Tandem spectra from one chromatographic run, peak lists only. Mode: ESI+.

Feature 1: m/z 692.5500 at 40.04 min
W up to 10%: m/z 551.5315, 451.3066, 452.2899, 636.5125
M 10 to 30%: m/z 185.0161, 186.0245
VS over 70%: m/z 184.0190

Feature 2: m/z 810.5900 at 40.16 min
W up to 10%: m/z 528.2341, 669.5602, 186.0121
M 10 to 30%: m/z 184.9749
VS over 70%: m/z 184.0091

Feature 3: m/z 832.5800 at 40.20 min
W up to 10%: m/z 772.5414, 633.5974, 475.4360, 761.5862, 649.6372, 814.5606, 522.4294, 774.6613
M 10 to 30%: m/z 773.5281, 647.5999
VS over 70%: m/z 184.0114

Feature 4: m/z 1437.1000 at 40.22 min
W up to 10%: m/z 717.6248, 915.6185, 930.6604, 732.5396, 721.6003
M 10 to 30%: m/z 705.6893, 761.6473, 704.5953, 760.6023, 1378.0308
VS over 70%: m/z 747.6218, 746.6061, 691.5915, 690.5858

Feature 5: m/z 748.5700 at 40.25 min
W up to 10%: m/z 730.5389, 364.2183, 388.2289, 385.2092
M 10 to 30%: m/z 359.1982, 186.0074
S 30 to 70%: m/z 390.2560, 185.0074
VS over 70%: m/z 184.0128

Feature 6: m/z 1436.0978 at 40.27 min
W up to 10%: m/z 929.6371, 716.6369, 720.6086, 1377.1278, 873.6135, 691.3507
M 10 to 30%: m/z 760.6141, 704.5234
VS over 70%: m/z 746.5822, 690.5535

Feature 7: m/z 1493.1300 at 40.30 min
W up to 10%: m/z 929.6367, 1434.1593, 930.6785, 748.3297, 720.5745, 759.5654, 773.6716, 734.6328, 721.6362, 772.6715
M 10 to 30%: m/z 760.6205, 761.6268
VS over 70%: m/z 747.5817, 746.5742

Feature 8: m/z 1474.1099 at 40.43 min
W up to 10%: m/z 1415.2557, 967.6406, 772.6897, 873.7445, 691.6118, 730.6874, 782.6569, 783.6354
M 10 to 30%: m/z 716.6007, 798.7148, 704.5688
S 30 to 70%: m/z 758.5848
VS over 70%: m/z 784.6300, 690.5656

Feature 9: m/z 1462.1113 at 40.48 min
W up to 10%: m/z 929.6490, 1403.1870, 704.5980, 786.6593, 899.7249, 717.2707, 955.6670, 942.6896
M 10 to 30%: m/z 760.6074, 730.6159
S 30 to 70%: m/z 772.6247, 690.5831
VS over 70%: m/z 746.5950, 716.5723

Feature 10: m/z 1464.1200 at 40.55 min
M 10 to 30%: m/z 1405.2050, 691.6389
S 30 to 70%: m/z 717.6318, 747.6753, 772.6379, 692.6175, 758.6031, 716.6102, 748.6376, 706.6118, 773.6321
VS over 70%: m/z 746.6097, 718.6199, 732.6002

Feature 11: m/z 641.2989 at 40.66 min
W up to 10%: m/z 529.4197, 622.8224, 249.2505, 584.3836
M 10 to 30%: m/z 339.9310
S 30 to 70%: m/z 267.2007, 585.3940
VS over 70%: m/z 624.1690

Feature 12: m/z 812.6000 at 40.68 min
W up to 10%: m/z 186.0158, 769.5221, 671.5162, 725.5568, 794.6239
M 10 to 30%: m/z 185.0279, 627.5701, 753.5164
VS over 70%: m/z 184.0129

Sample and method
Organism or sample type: Homo sapiens
Instrument: LTQ Orbitrap Velos
Preparation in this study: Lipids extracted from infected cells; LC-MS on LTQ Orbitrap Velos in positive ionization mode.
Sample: material: cells; strain: 2B4; method: lipidomics, positive ionization, LTQ Orbitrap Velos; time: 72 h post-infection; treatment: icSARS-CoV delta ORF6 mutant infection; dose: MOI 5
Project: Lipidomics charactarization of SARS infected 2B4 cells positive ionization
